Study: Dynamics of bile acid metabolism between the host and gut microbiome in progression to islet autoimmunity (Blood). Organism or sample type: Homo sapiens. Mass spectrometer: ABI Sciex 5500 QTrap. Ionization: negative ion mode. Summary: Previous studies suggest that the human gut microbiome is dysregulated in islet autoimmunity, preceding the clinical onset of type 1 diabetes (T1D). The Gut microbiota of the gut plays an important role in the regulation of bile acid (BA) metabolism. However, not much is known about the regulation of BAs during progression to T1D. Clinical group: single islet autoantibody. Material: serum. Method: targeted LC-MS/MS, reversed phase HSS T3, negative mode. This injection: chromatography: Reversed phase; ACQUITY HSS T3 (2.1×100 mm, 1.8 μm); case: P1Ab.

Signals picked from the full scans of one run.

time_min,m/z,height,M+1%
3.42,106.903,9.5e1,-
3.46,74.002,4.2e1,-
3.55,106.902,2.7e2,-
3.56,106.903,2.0e2,-
3.69,74.002,4.2e1,-
3.71,106.900,1.3e2,-
3.71,106.902,1.1e2,-
3.71,106.904,6.8e1,-
3.88,74.002,4.9e2,-
4.01,106.900,2.6e2,-
4.01,106.902,2.6e2,-
4.01,106.903,1.8e2,-
4.03,106.904,3.8e2,-
4.23,106.903,2.2e3,-
4.23,106.902,1.8e3,-
4.23,106.900,1.8e3,-
4.23,106.906,1.7e3,-
4.23,106.905,1.6e3,-
4.25,106.904,1.5e3,-
4.37,74.003,1.0e3,-
4.49,80.002,1.3e2,-
4.51,74.003,9.0e1,-
4.57,106.903,1.0e2,-
4.81,80.002,1.4e2,-
4.81,106.901,6.4e1,-
4.84,80.002,1.0e2,-
4.92,106.901,1.3e2,-
4.94,74.003,2.0e3,-
4.94,74.005,1.7e3,-
4.94,74.004,1.5e3,-
4.94,106.905,5.1e1,-
5.04,80.002,1.4e2,-
5.07,80.003,1.1e2,-
5.07,106.906,6.5e1,-
5.11,74.005,3.4e3,-
5.11,74.004,3.1e3,-
5.11,74.006,3.0e3,-
5.30,106.900,2.2e2,-
5.36,106.901,6.7e2,-
5.36,106.907,6.1e2,-
5.42,74.008,6.8e2,-
5.43,74.005,8.5e2,-
5.43,74.006,6.8e2,-
5.43,74.004,6.8e2,-
5.43,74.009,6.4e2,-
5.43,74.007,5.1e2,-
5.60,74.007,4.7e2,-
5.60,74.006,4.7e2,-
5.60,74.005,4.3e2,-
5.60,74.009,3.5e2,-
5.62,74.008,4.9e2,-
5.74,74.007,2.6e3,-
5.74,74.008,2.5e3,-
5.74,74.006,2.5e3,-
5.74,74.005,2.2e3,-
5.74,74.009,2.1e3,-
5.75,80.003,2.9e2,-
5.80,106.907,2.4e1,-
5.91,80.004,7.8e3,-
5.91,106.900,5.3e3,-
5.99,106.907,2.4e1,-
6.03,74.007,7.4e3,-
6.03,74.009,7.3e3,-
6.03,74.008,7.0e3,-
6.58,74.011,6.2e2,-
6.58,74.010,6.0e2,-
6.77,80.004,2.6e2,-
6.77,74.012,9.1e1,-
6.80,74.011,5.7e1,-
6.94,74.012,5.6e2,-
6.94,74.011,4.8e2,-
6.94,74.010,4.3e2,-
6.95,331.200,3.9e1,-
7.23,80.005,5.8e1,-
7.26,74.012,6.5e3,-
7.26,74.011,6.5e3,-
7.55,80.005,1.1e2,-
7.57,74.003,1.6e2,-
7.67,74.003,2.2e2,-
7.81,74.003,3.9e4,-
7.86,74.003,3.2e5,-
8.02,123.100,8.9e1,-
8.09,387.201,1.2e3,-
8.11,80.005,1.4e2,-
8.34,123.100,1.1e2,-
8.65,123.100,8.9e1,-
8.71,74.004,4.2e2,-
8.99,74.004,2.2e3,-
8.99,74.005,2.2e3,-
9.29,389.200,3.7e1,-
9.40,389.200,6.0e1,-
9.42,74.005,6.6e2,-
9.42,375.301,2.4e1,-
9.49,124.002,2.9e4,-
9.58,389.200,6.7e1,-
9.66,74.005,7.2e1,-
9.80,74.005,2.1e2,-
9.93,391.304,4.8e4,-
9.93,391.300,4.2e4,-
9.93,389.200,1.3e2,-
10.51,74.002,5.2e1,-
10.56,395.300,1.0e5,-
10.58,391.303,2.5e4,-
10.60,391.300,2.6e4,-
10.60,391.305,2.6e4,-
10.65,74.002,6.3e1,-
10.73,343.200,8.2e1,-
10.84,74.002,1.0e2,-
10.91,74.002,7.3e1,-
11.05,347.100,7.1e3,-
11.07,343.200,3.1e3,-
11.09,391.303,6.6e3,-
11.26,74.002,1.4e6,-
11.56,389.300,4.3e3,-
11.61,391.306,1.2e4,-
11.61,391.308,1.1e4,-
11.61,391.307,1.1e4,-
11.85,391.306,1.5e4,-
11.85,391.307,1.5e4,-
11.85,391.308,1.4e4,-
12.00,391.306,3.3e4,-
12.00,391.308,3.3e4,-
12.00,391.307,3.3e4,-
14.20,395.301,4.3e4,-
14.20,395.302,3.1e4,-
14.22,391.302,2.2e4,-
14.22,391.301,6.6e3,-
14.66,395.302,5.6e4,-
14.69,391.302,1.8e5,-
16.95,375.300,6.1e3,-
17.35,379.300,1.8e3,-
17.64,379.300,1.2e5,-
